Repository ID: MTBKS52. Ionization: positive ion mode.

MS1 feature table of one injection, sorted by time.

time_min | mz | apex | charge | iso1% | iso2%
16.20 | 618.442 | 4.6e1 | - | - | -
16.20 | 143.965 | 4.3e1 | - | - | -
16.20 | 650.657 | 4.1e1 | - | - | -
16.20 | 526.539 | 3.4e1 | - | - | -
16.20 | 381.249 | 2.8e1 | - | - | -
16.20 | 223.995 | 2.6e1 | - | - | -
16.20 | 316.212 | 2.5e1 | - | - | -
16.20 | 145.958 | 2.3e1 | - | - | -
16.20 | 217.110 | 2.0e1 | - | - | -
16.20 | 112.089 | 1.9e1 | - | - | -
16.20 | 327.243 | 1.9e1 | - | - | -
16.20 | 102.129 | 1.5e1 | - | - | -
16.20 | 706.739 | 1.4e1 | - | - | -
16.21 | 619.439 | 3.8e1 | - | - | -
16.21 | 243.894 | 2.2e1 | - | - | -
16.21 | 542.579 | 1.9e1 | - | - | -
16.22 | 615.414 | 4.4e1 | - | - | -
16.22 | 646.433 | 4.1e1 | - | - | -
16.22 | 657.439 | 3.8e1 | - | - | -
16.23 | 419.303 | 2.9e1 | - | - | -
16.23 | 546.501 | 1.9e1 | - | - | -
16.23 | 647.635 | 1.6e1 | - | - | -
16.23 | 612.656 | 1.5e1 | - | - | -
16.23 | 495.466 | 1.2e1 | - | - | -
16.24 | 349.265 | 4.9e1 | - | - | -
16.24 | 645.425 | 4.7e1 | - | - | -
16.24 | 560.529 | 2.9e1 | - | - | -
16.24 | 415.303 | 2.1e1 | - | - | -
16.24 | 487.357 | 1.9e1 | - | - | -
16.24 | 665.692 | 1.7e1 | - | - | -
16.24 | 175.150 | 1.4e1 | - | - | -
16.24 | 146.986 | 5.1e1 | - | - | -
16.24 | 588.545 | 3.9e1 | - | - | -
16.24 | 623.637 | 3.4e1 | - | - | -
16.24 | 570.599 | 2.5e1 | - | - | -
16.24 | 780.562 | 2.2e1 | - | - | -
16.24 | 663.666 | 2.1e1 | - | - | -
16.24 | 648.427 | 2.0e1 | - | - | -
16.24 | 528.554 | 1.9e1 | - | - | -
16.24 | 704.712 | 1.8e1 | - | - | -
